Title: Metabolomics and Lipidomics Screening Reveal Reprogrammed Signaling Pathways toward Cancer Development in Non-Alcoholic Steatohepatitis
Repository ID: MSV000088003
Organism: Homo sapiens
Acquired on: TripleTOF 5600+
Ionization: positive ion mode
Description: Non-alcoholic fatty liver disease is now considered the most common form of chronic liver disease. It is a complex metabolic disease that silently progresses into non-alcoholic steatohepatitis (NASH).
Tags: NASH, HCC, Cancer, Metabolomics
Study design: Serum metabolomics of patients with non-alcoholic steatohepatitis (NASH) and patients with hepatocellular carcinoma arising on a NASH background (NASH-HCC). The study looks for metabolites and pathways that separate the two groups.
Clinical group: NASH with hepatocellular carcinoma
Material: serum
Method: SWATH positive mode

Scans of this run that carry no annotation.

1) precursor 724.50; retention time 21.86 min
   ProductMz          int
    184.0730         1000
    701.5585          965
    702.5630          474
    707.5086          355
    703.5673          355
    716.5433          197
    708.5081          192
    709.5036          163
    704.5576          160
    706.5042          159
    715.4990          143
    718.5421          137
    680.4380          135
    719.5663          134
    185.0753          129
    701.3987          117
    713.4882          117
    714.4638           98
    717.5569           90
    705.4730           81
    720.5699           79
    717.4498           77

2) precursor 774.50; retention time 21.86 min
   ProductMz          int
    758.5667         1000
    759.5729          628
    184.0722          350
    760.5753          266
    737.4503          105
    761.5761           86
    757.5621           76
    767.5560           68
    756.5483           63
    185.0746           60
    738.4540           59
    768.5408           53
    766.5649           49
    770.5375           49
    771.5317           47
    769.5422           45
    772.5338           44

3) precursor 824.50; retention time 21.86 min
   ProductMz          int
    820.5252         1000
    806.5679          881
    808.5848          602
    821.5321          521
    807.5748          519
    804.5488          432
    822.5330          427
    184.0734          411
    809.5856          358
    805.5521          298
    761.4467          200
    575.5034          193
    803.4980          184
    814.5555          183
    818.5231          179
    815.5526          163
    800.5743          134
    817.5226          133
    801.5540          132
    810.5782          131
    813.5457          127
    819.5233          126

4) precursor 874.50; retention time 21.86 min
   ProductMz          int
    874.4921         1000
    575.5055          982
    870.6086          862
    599.5045          781
    857.5194          752
    601.5217          668
    859.5428          575
    853.5538          573
    603.5340          535
    861.5392          529
    866.5842          480
    576.5063          478
    867.5720          476
    854.5486          474
    858.5114          471
    298.9928          436
    855.5576          398
    852.5508          371
    600.5058          361
    871.5536          354
    871.6199          348
    872.5857          321

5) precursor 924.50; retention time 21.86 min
   ProductMz          int
    910.6091         1000
    901.5233          884
    914.6446          655
    902.5213          555
    911.6129          542
    911.4440          518
    915.6232          428
    903.5060          361
    921.5066          352
    907.5511          321
    625.5236          313
    913.4535          306
    909.5412          283
    627.5344          281
    913.5912          280
    919.4806          252
    912.4471          250
    912.6123          242
    922.4987          230
    626.5196          215
    903.5721          212
    908.5507          174

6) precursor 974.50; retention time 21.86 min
   ProductMz          int
    954.6368         1000
    958.6507          452
    955.6350          378
    956.6423          377
    959.6652          327
    961.4560          224
    957.6349          219
    962.4549          215
    960.6572          214
    967.6013          211
    971.6313          202
    969.6258          187
    951.5613          181
    953.5634          177
    307.2636          161
    507.2853          159
    963.4650          159
    959.5718          154
    523.2620          145
    963.6147          140
    968.6450          135
    508.2961          135

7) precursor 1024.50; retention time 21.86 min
   ProductMz          int
   1019.5907         1000
   1002.6945          775
   1020.6027          722
   1006.6508          531
    575.3673          528
   1003.7031          430
   1022.6212          399
   1022.7515          390
    597.3458          375
   1009.6744          353
   1001.6713          311
    557.3765          294
    577.3815          280
   1015.6446          271
   1004.7198          269
   1004.6508          261
    579.3421          236
   1008.6439          235
   1005.5900          235
    573.3510          228
   1021.7093          220
   1021.6215          220

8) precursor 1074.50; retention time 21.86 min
   ProductMz          int
   1067.6416         1000
   1068.6578          752
   1063.6260          636
   1069.6609          439
   1064.6542          358
   1062.5929          318
   1052.6713          287
   1060.5859          215
   1055.6614          209
   1050.6240          191
   1059.6687          187
   1072.7053          181
   1058.7286          180
   1065.5846          159
   1066.6630          159
    545.2464          158
    561.3994          156
   1071.3473          154
   1070.6591          154
    615.3391          151
    575.3715          150
    543.2296          138

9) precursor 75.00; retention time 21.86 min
   ProductMz          int
     59.0503         1000
     53.0016          197
     61.0308          169
     69.0440          155
     60.0495          129
     53.0376          112
     56.0502           86
     70.0665           70
     51.0212           65
     54.0403           51
     58.0694           50
     65.0386           45
     72.0802           44

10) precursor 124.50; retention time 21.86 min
   ProductMz          int
    118.0889         1000
     59.0495          854
     65.0393          636
     58.0663          500
     91.0552          454
    122.0953          381
     79.0550          298
    121.0303          288
     59.0721          264
    107.0738          240
    108.0797          231
     77.0404          228
     93.0575          219
    119.0833          184
     70.0671          173
     73.0638          173
    109.0752          164
     67.0525          154
    106.0669          152
     55.0559          150
     72.0818          147
     66.0417          139

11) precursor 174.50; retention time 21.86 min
   ProductMz          int
    158.1551         1000
    107.0848          295
    149.0223          264
     79.0543          262
    135.1067          224
     91.0528          222
     93.0667          182
    102.0926          160
    105.0706          155
    121.1003          151
    158.0975          143
    159.1578          141
    149.0954          127
     77.0384          125
     55.0555          120
    117.0698          111
     95.0855          109
    171.1037          103
     67.0549          102
     65.0382          100
    170.0951           95
    118.0776           91

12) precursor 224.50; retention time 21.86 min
   ProductMz          int
    205.1573         1000
    149.0226          923
     81.0692          451
    163.1452          440
     93.0684          375
    220.1816          364
    107.0855          345
     95.0838          341
    109.1004          336
    121.1000          333
    217.1049          304
     67.0536          290
    135.0794          285
    219.1761          280
     91.0541          256
     79.0551          248
    131.0825          236
    206.1590          221
    119.0855          221
    137.0971          221
    189.1653          217
    203.1407          210

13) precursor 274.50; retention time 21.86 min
   ProductMz          int
    149.0217         1000
     81.0681           99
    150.0246           90
    270.2795           87
     67.0535           87
    205.0834           83
     95.0843           78
    263.2362           76
    256.2955           58
    245.2252           53
    133.0993           49
    123.1157           46
    147.1150           46
     57.0688           45
    121.0997           45
    121.0268           44
     69.0683           43

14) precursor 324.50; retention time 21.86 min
   ProductMz          int
    314.2783         1000
    313.2739          814
    239.2377          443
    240.2399          129
    257.2485          126
     57.0699          126
     95.0861          119
     71.0857          115
    312.3624           94
     85.1012           88
    315.2788           71
    109.1019           68
     81.0701           65
     83.0861           60
    123.1171           58
    221.2261           47
    137.1330           44

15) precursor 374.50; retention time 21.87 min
   ProductMz          int
    353.2677         1000
    369.2405          319
    354.2715          315
    149.0244          140
    370.2430          110
    355.2770           95
    361.3071           85
    371.2362           75
    363.2962           60
    365.2930           58
    315.2814           50
    356.2471           46
    338.3343           44
    345.2777           42
    355.0736           42

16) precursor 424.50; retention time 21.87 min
   ProductMz          int
    387.3249         1000
    405.3367          913
    403.3333          661
    421.3357          430
    385.3102          390
    411.3296          366
    401.3369          363
    417.3463          361
    413.3379          352
    388.3285          349
    419.3315          320
    406.3372          314
    389.3406          289
    415.3292          287
    384.0796          277
    391.3148          264
    373.2883          237
    404.3281          224
    377.3392          208
    375.3250          208
    361.3082          198
    407.3179          181

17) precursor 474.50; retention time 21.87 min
   ProductMz          int
    447.3467         1000
    395.3506          958
    431.3517          924
    417.3684          857
    449.3622          857
    223.1684          843
    467.3717          700
    463.3434          682
    377.3411          680
    469.3272          671
    455.3677          585
    413.3411          579
    389.3407          554
    411.3262          550
    419.3520          534
    279.2317          527
    429.3377          481
    401.3381          468
    435.3753          468
    465.3613          463
    461.3117          437
    464.3597          427

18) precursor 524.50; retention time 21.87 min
   ProductMz          int
    501.3915         1000
    519.3994          825
    503.4054          821
    521.4159          696
    505.3279          610
    517.3859          516
    473.3607          440
    513.3546          418
    504.4108          405
    502.3964          391
    515.3675          389
    520.4062          381
    507.3448          345
    281.2461          326
    522.4203          309
    483.3807          306
    499.3773          304
    485.3936          289
    506.3291          276
    509.3764          258
    475.3814          250
    493.3863          234

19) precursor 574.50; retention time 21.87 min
   ProductMz          int
    559.3873         1000
    561.4079          710
    557.3610          595
    551.3666          417
    563.2633          377
    279.2296          371
    560.3932          351
    555.3411          287
    562.4106          245
    558.3652          235
    519.4008          233
    521.4166          227
    563.4202          220
    552.3787          198
    553.3925          191
    564.2656          174
    550.6265          172
    537.4113          172
    225.1838          139
    539.4298          135
    560.4668          118
    541.4492          117

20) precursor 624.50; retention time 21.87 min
   ProductMz          int
    621.4161         1000
    603.4055          953
    605.4288          915
    601.3931          812
    619.4023          756
    615.4468          727
    607.4524          724
    609.4707          604
    617.4554          589
    604.4156          522
    620.4234          511
    606.4363          460
    622.4202          447
    602.3972          429
    613.4369          426
    601.5071          401
    610.1882          389
    573.4472          384
    279.2340          377
    591.4611          367
    616.4507          339
    603.5278          333

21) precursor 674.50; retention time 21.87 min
   ProductMz          int
    184.0741         1000
    651.4592          933
    663.4431          810
    353.2689          628
    661.4310          596
    659.4193          457
    665.4366          438
    650.4490          405
    672.5166          377
    664.4474          357
    652.4605          353
    662.4647          319
    655.4092          318
    653.4521          264
    667.4468          260
    671.4175          244
    657.3839          238
    660.4125          229
    666.4386          218
    669.4087          189
    354.2708          149
    658.4402          149

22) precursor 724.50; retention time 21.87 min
   ProductMz          int
    184.0724         1000
    701.5565          943
    702.5592          495
    707.4969          333
    703.5679          308
    709.4988          198
    708.4962          181
    716.5429          181
    705.4783          169
    706.4982          151
    719.5562          141
    713.4666          134
    701.4263          127
    715.4790          125
    680.4355          123
    704.5676          119
    717.5477          117
    721.4991          112
    185.0749          108
    722.4908           97
    714.4730           95
    710.5109           76

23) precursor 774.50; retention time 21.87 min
   ProductMz          int
    758.5637         1000
    759.5693          613
    184.0714          347
    760.5742          253
    737.4498          116
    761.5776           85
    767.5397           68
    185.0753           67
    756.5562           67
    770.5302           66
    766.5510           65
    738.4457           61
    757.5449           55
    768.5469           48
    771.5281           45

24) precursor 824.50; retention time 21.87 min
   ProductMz          int
    820.5285         1000
    806.5681          787
    821.5285          572
    808.5835          508
    804.5512          442
    822.5375          407
    807.5757          375
    184.0744          349
    809.5951          314
    805.5588          275
    810.5723          177
    803.4842          175
    575.5041          167
    818.5101          161
    761.4525          151
    815.5456          144
    811.5137          141
    814.5502          137
    817.5584          123
    813.5590          113
    812.5508          109
    801.5671           99

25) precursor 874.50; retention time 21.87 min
   ProductMz          int
    575.5068         1000
    874.4919          800
    870.6104          733
    599.5063          686
    601.5184          586
    603.5356          533
    576.5059          531
    857.5186          523
    866.5705          513
    871.5687          495
    858.5137          444
    867.5817          432
    869.5538          360
    854.5513          322
    855.5703          315
    602.5251          292
    859.5500          289
    600.5101          276
    835.5395          258
    298.9938          249
    872.5511          249
    852.5525          246

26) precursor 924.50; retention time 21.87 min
   ProductMz          int
    901.5146         1000
    910.6160          959
    911.4473          746
    902.5162          535
    914.6351          496
    911.5999          473
    921.4902          448
    625.5173          387
    924.5034          365
    903.5305          357
    912.4404          356
    627.5376          336
    915.6419          323
    905.5375          267
    919.4559          248
    915.5336          248
    900.5146          234
    920.6306          226
    907.5178          212
    922.5177          208
    913.4568          197
    909.5440          197

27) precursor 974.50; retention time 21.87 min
   ProductMz          int
    954.6249         1000
    958.6753          621
    955.6306          514
    956.6277          444
    961.4717          345
    963.4713          321
    959.5823          282
    969.5952          276
    951.6354          255
    957.6193          245
    545.2402          236
    962.4734          233
    959.6620          232
    523.2571          213
    964.5038          206
    965.4784          201
    955.5619          188
    971.6125          183
    508.3357          181
    309.2786          178
    307.2598          163
    965.6292          162

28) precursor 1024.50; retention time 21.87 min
   ProductMz          int
   1002.6891         1000
   1019.5876          910
   1007.6562          499
   1003.6905          455
   1022.7538          452
   1013.5856          448
   1021.5861          435
   1006.6654          431
   1004.6770          416
   1020.5930          367
   1017.5068          319
   1002.5836          317
   1015.5627          297
   1001.6375          296
   1011.5872          296
   1007.7099          270
   1019.6830          252
   1017.7086          236
   1008.6659          220
   1003.6218          220
   1018.7114          212
   1022.6124          191

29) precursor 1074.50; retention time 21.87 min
   ProductMz          int
   1067.6481         1000
   1068.6587          589
   1063.6398          510
   1064.6322          449
   1066.6360          311
   1069.6664          311
   1053.7471          188
   1070.6411          182
   1057.6661          182
    559.3765          180
   1051.6145          154
   1057.2964          153
    577.3864          151
   1060.6503          142
   1052.5442          137
   1053.5953          137
    613.3362          134
   1063.0415          133
   1059.6515          132
   1051.6975          132
   1056.6641          132
    581.3559          130

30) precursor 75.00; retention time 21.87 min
   ProductMz          int
     59.0485         1000
     69.0431          169
     53.0007          158
     61.0290          140
     70.0625          132
     60.0432          128
     53.0385           87
     72.0785           76
     58.0635           45

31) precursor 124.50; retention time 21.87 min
   ProductMz          int
    118.0876         1000
     59.0502          666
     65.0393          410
     58.0657          350
     77.0395          298
     73.0659          266
    122.0970          241
     91.0533          231
     70.0639          202
    108.0824          197
    114.0943          194
     72.0823          177
     59.0713          171
     93.0633          164
    107.0756          159
    109.0105          156
     79.0561          154
     93.0343          150
     57.0657          141
    121.0304          138
     55.0554          134
    106.0659          129

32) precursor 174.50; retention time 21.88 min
   ProductMz          int
    158.1527         1000
    149.0217          393
    107.0843          345
     79.0527          253
    102.0893          189
    149.0975          183
     91.0526          177
     93.0670          165
    170.0935          153
    153.1262          145
    162.1133          138
    121.1007          131
     77.0380          128
    135.1143          122
    159.1552          113
    135.0412          112
    131.0844          102
    158.0937          101
    117.0632          100
    105.0683           99
    150.1182           94
     57.0688           93

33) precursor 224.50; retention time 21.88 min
   ProductMz          int
    205.1576         1000
    149.0214          772
     93.0693          469
    163.1464          435
     81.0690          303
     95.0844          300
     67.0537          293
    107.0839          293
    220.1797          287
    206.1591          277
    121.0999          276
     79.0529          265
    207.1694          256
    135.0790          255
    119.0841          243
    131.0842          223
     91.0533          222
    219.1742          217
    105.0674          207
    161.1301          197
    221.1522          196
    149.0957          192

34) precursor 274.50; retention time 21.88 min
   ProductMz          int
    149.0233         1000
     95.0855          121
    150.0253          116
     81.0701          102
     67.0540           93
    263.2372           84
    256.3001           84
     57.0693           56
    270.2810           55
    205.0868           55
    133.1002           53
    109.1000           48
     93.0699           47
     69.0697           46
    135.1163           45
    245.2269           45
     55.0546           42
    121.1014           41

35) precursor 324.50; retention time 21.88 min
   ProductMz          int
    313.2747         1000
    239.2387          429
    314.2791          350
    257.2505          129
     57.0698          113
    240.2416          103
    312.3661           96
     71.0856           94
     95.0864           93
    315.2825           68
     85.1013           67
     81.0697           59
    123.1178           58
    109.1022           53
    137.1321           44
     83.0860           40

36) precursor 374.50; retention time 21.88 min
   ProductMz          int
    353.2680         1000
    354.2725          359
    369.2441          289
    149.0240          162
    355.2799          102
    363.3029          101
    361.2949           88
    370.2493           73
    356.2354           65
    357.1610           61
    367.2779           56
    315.2776           54
    333.3025           54
    279.2313           51
    263.2366           49
    365.3060           49
    355.0766           47
    331.2714           47
    357.2874           47
    337.2988           45
    345.2787           45
    370.3412           44

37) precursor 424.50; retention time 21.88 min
   ProductMz          int
    387.3228         1000
    405.3341          938
    403.3275          561
    421.3315          442
    411.3256          381
    417.3384          362
    385.3077          346
    406.3340          328
    413.3354          327
    401.3364          311
    391.2992          298
    389.3326          287
    388.3269          277
    384.0775          271
    419.3325          256
    404.3219          237
    377.3357          233
    415.3388          228
    407.3322          226
    375.3214          223
    369.3120          194
    149.0221          182

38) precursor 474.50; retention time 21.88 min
   ProductMz          int
    395.3487         1000
    431.3515          887
    417.3697          854
    447.3467          847
    223.1680          843
    449.3589          715
    377.3408          713
    469.3288          680
    467.3712          656
    455.3628          653
    463.3481          643
    413.3396          571
    461.3174          548
    419.3499          524
    465.3607          506
    279.2298          491
    457.3627          486
    401.3397          484
    411.3256          479
    433.3656          471
    429.3361          464
    389.3382          460

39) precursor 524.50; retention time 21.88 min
   ProductMz          int
    501.3919         1000
    519.3998          884
    503.4058          849
    521.4160          814
    505.3262          618
    517.3858          535
    473.3619          441
    502.3937          407
    504.4083          397
    520.4032          391
    513.3545          366
    507.3487          365
    515.3683          351
    281.2465          344
    522.4194          332
    499.3746          303
    483.3818          291
    485.3947          283
    475.3794          272
    493.3871          264
    465.3712          254
    509.3737          249

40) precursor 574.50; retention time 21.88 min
   ProductMz          int
    559.3903         1000
    561.4116          763
    557.3648          575
    551.3722          394
    563.2653          392
    560.3936          315
    562.4181          313
    279.2324          297
    555.3459          257
    558.3693          237
    521.4205          204
    563.4235          187
    552.3828          185
    519.4049          172
    550.6279          162
    553.3955          145
    537.4164          142
    565.4413          140
    539.4323          137
    564.2691          133
    560.4724          116
    225.1852          114

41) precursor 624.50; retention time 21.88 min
   ProductMz          int
    619.4067         1000
    603.4036          973
    621.4111          958
    601.3874          928
    605.4270          841
    615.4424          724
    617.4517          701
    609.4568          638
    607.4442          618
    604.4069          570
    613.4258          529
    601.5123          512
    618.4528          501
    606.4203          496
    602.3909          481
    620.4107          475
    611.4185          452
    610.1812          444
    600.4389          438
    608.4447          423
    603.5206          399
    591.4567          375

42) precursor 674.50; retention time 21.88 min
   ProductMz          int
    184.0723         1000
    651.4573          894
    663.4371          839
    661.4291          623
    659.3945          605
    652.4592          535
    665.4331          472
    353.2643          456
    664.4294          422
    672.5081          395
    653.4467          392
    650.4447          385
    660.4169          274
    671.4048          273
    657.3867          264
    669.4088          251
    666.4774          237
    655.4040          225
    654.4474          206
    662.4114          194
    331.2799          153
    658.3843          136

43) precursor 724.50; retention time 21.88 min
   ProductMz          int
    184.0717         1000
    701.5562          847
    702.5585          508
    703.5683          322
    707.4930          305
    716.5407          185
    708.4919          177
    709.5069          166
    706.4979          166
    704.5715          151
    680.4424          115
    719.5625          107
    185.0740          104
    705.4846          101
    721.4882           99
    715.5173           99
    710.5173           97
    713.4841           96
    718.5556           90
    717.5461           90
    714.4679           82
    703.4542           74

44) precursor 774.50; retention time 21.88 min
   ProductMz          int
    758.5669         1000
    759.5707          636
    184.0723          353
    760.5782          271
    737.4512          125
    757.5605           94
    761.5813           85
    766.5633           69
    756.5522           67
    770.5283           65
    738.4549           64
    767.5570           57
    185.0753           56
    772.5306           48
    769.5395           47
    754.5182           44
    753.5190           42
    768.5403           42

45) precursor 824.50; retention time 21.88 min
   ProductMz          int
    820.5275         1000
    806.5685          934
    808.5799          622
    821.5295          567
    807.5699          520
    822.5344          495
    804.5514          466
    184.0734          415
    809.5794          366
    805.5466          351
    575.5001          252
    811.5187          209
    815.5359          195
    803.4872          192
    761.4438          183
    817.5613          171
    801.5618          165
    814.5571          153
    810.5868          144
    816.5339          128
    818.5063          118
    802.5758          104

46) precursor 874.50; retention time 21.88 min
   ProductMz          int
    874.4943         1000
    575.4985          786
    857.5155          710
    870.6036          648
    866.5738          611
    599.5017          597
    858.5236          577
    859.5348          553
    603.5340          548
    871.5883          512
    601.5150          470
    576.5067          390
    869.5562          383
    855.5284          333
    867.5778          326
    600.5108          321
    853.5658          306
    872.5431          290
    861.5564          264
    298.9929          262
    852.5388          262
    851.5286          260

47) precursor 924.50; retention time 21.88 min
   ProductMz          int
    910.5970         1000
    901.5173          771
    911.4432          621
    911.6135          553
    915.6377          537
    627.5345          451
    914.6438          416
    912.4421          413
    902.5200          381
    625.5192          369
    921.4895          329
    903.5379          322
    913.4498          282
    907.5370          281
    924.5135          268
    914.4662          245
    909.5349          244
    922.4872          237
    922.6172          227
    913.6244          220
    904.6110          208
    908.5361          190

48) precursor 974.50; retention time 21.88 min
   ProductMz          int
    954.6240         1000
    958.6577          754
    959.6459          536
    955.6378          400
    961.4683          350
    957.6432          270
    972.5452          267
    969.3868          247
    533.3118          223
    956.6403          215
    962.4719          211
    972.6458          207
    971.6470          201
    958.1420          195
    970.5722          191
    307.2606          181
    545.2398          181
    960.6442          180
    967.6682          175
    965.4847          166
    959.1656          160
    507.2805          160

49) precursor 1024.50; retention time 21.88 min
   ProductMz          int
   1002.6774         1000
   1019.5861          630
   1003.6880          532
    577.3900          419
   1022.7401          346
   1005.5907          338
   1008.5331          310
   1006.6773          309
   1020.6330          292
    575.3745          264
    557.3643          250
   1001.5873          221
   1007.6622          216
    599.3666          203
   1020.5746          197
   1021.5793          197
    561.4067          197
    559.3976          190
   1022.5145          190
   1000.6413          187
   1013.6614          176
    561.2200          166

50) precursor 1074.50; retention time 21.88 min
   ProductMz          int
   1067.6429         1000
   1068.6451          840
   1063.6366          675
   1069.6655          471
   1061.6145          357
   1065.6367          301
   1071.6470          276
   1064.6265          263
   1051.6814          236
    561.4111          218
   1072.6628          195
   1065.7296          188
   1054.6199          186
   1055.6763          186
   1050.6742          181
   1062.6213          175
    543.2330          170
   1057.6135          169
    633.3458          159
   1055.2281          156
    615.3320          152
   1052.6637          149

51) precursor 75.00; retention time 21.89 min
   ProductMz          int
     59.0476         1000
     53.0013          170
     60.0433          144
     69.0430          135
     61.0302          111
     70.0642           92
     53.0373           49

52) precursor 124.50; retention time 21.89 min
   ProductMz          int
    118.0858         1000
     59.0494          733
     58.0649          406
     91.0533          376
     65.0380          335
     93.0587          334
     77.0378          287
    122.0966          283
     79.0536          242
    121.0280          242
     59.0728          230
     73.0645          220
    108.0816          211
    107.0737          197
     72.0803          185
    109.0113          172
     67.0547          170
    121.0920          145
    106.0639          145
    116.0680          139
     55.0542          135
     70.0666          125

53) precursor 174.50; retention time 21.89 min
   ProductMz          int
    158.1540         1000
    107.0837          313
    149.0218          309
     91.0522          190
    149.0954          182
    102.0896          174
    170.0965          161
     79.0528          157
    135.1142          156
    121.0263          122
    121.0984          113
    158.0983          110
     93.0669          108
    135.0415           99
    159.1575           99
    143.0780           87
    157.0893           87
     57.0689           79
    105.0684           78
    172.0955           77
    169.0853           77
    167.1087           77

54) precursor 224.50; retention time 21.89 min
   ProductMz          int
    205.1594         1000
    149.0229          610
     93.0705          443
    163.1484          335
    220.1820          261
     67.0550          245
    217.1072          243
    219.1786          234
    121.1035          201
     81.0701          198
     95.0851          197
    177.1278          196
     79.0541          190
    149.0967          190
    207.1716          185
    119.0855          179
    105.0702          170
    206.1622          168
    159.0641          162
     91.0545          160
    131.0860          155
    107.0876          152

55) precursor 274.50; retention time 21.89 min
   ProductMz          int
    149.0230         1000
    150.0266          191
    270.2810           81
    263.2388           75
    256.3020           74
     67.0540           70
     95.0852           68
    205.0861           61
     81.0690           61
     57.0700           45

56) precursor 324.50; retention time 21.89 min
   ProductMz          int
    313.2729         1000
    314.2764          461
    239.2371          355
    312.3611          144
    257.2465           92
     57.0695           87
     95.0852           82
    240.2396           75
     71.0853           73
    123.1165           53
     85.1009           47
    109.1012           46
     81.0703           46
    315.2798           45
     83.0849           41

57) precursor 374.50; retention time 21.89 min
   ProductMz          int
    353.2650         1000
    354.2697          391
    369.2401          272
    149.0222          183
    363.3056          100
    361.2906          100
    343.2581           69
    355.2672           68
    133.0973           64
    370.2432           64
    357.1596           63
    371.2368           59
    365.3071           57
    315.2777           56
     81.0686           50
    121.0999           49
     95.0847           49
    355.0909           46
    333.2851           43
    345.2762           43
    340.3527           41

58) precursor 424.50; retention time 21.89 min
   ProductMz          int
    387.3241         1000
    405.3365          995
    403.3285          657
    417.3454          468
    421.3319          448
    411.3274          433
    385.3089          398
    413.3380          367
    401.3391          360
    389.3343          330
    419.3315          318
    406.3371          317
    377.3341          298
    415.3403          294
    388.3290          291
    407.3224          276
    384.0788          252
    375.3190          244
    404.3381          241
    391.2946          236
    149.0228          216
    369.3112          205

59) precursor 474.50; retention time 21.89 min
   ProductMz          int
    395.3495         1000
    223.1676          922
    447.3445          877
    431.3502          829
    377.3372          754
    469.3260          742
    449.3601          720
    417.3670          694
    463.3409          661
    467.3702          656
    455.3625          637
    413.3399          577
    389.3389          528
    279.2297          525
    461.3192          496
    419.3478          490
    429.3347          475
    401.3388          469
    465.3608          448
    411.3268          431
    457.3619          423
    433.3633          414

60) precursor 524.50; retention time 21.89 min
   ProductMz          int
    501.3900         1000
    521.4170          924
    519.3978          876
    503.4047          875
    505.3276          692
    517.3850          517
    507.3463          423
    520.4038          419
    504.4123          418
    513.3527          416
    522.4200          406
    473.3599          390
    515.3691          376
    502.3950          371
    483.3802          337
    499.3762          309
    485.3946          300
    506.3317          282
    509.3698          257
    281.2471          252
    465.3711          234
    467.3851          221

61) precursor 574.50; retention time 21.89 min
   ProductMz          int
    559.3896         1000
    561.4116          819
    557.3659          585
    521.4208          368
    551.3723          353
    279.2329          331
    560.3953          329
    562.4155          285
    555.3466          265
    519.4057          264
    563.2667          252
    558.3686          229
    537.4149          215
    539.4310          212
    563.4268          209
    553.3924          172
    552.3793          163
    522.4206          159
    550.6304          141
    503.4118          139
    564.2663          133
    225.1846          129

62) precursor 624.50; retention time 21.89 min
   ProductMz          int
    605.4241         1000
    619.4012          952
    603.4050          921
    621.4153          901
    601.3892          834
    615.4432          759
    607.4447          751
    617.4553          704
    604.4078          529
    613.4305          514
    606.4272          482
    620.4060          458
    602.3960          421
    622.4239          420
    609.4561          414
    610.1800          395
    616.4495          388
    608.4489          368
    279.2307          368
    601.4914          352
    614.4283          335
    618.4482          323

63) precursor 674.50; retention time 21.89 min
   ProductMz          int
    184.0720         1000
    651.4541          864
    663.4417          765
    353.2628          564
    652.4520          553
    664.4342          465
    661.4178          452
    665.4302          449
    653.4407          392
    659.3939          383
    672.5168          320
    650.4501          297
    662.4368          264
    657.4155          256
    669.3993          234
    655.4037          225
    660.4069          203
    667.4247          196
    661.5091          190
    671.4467          166
    654.4395          159
    658.4773          140
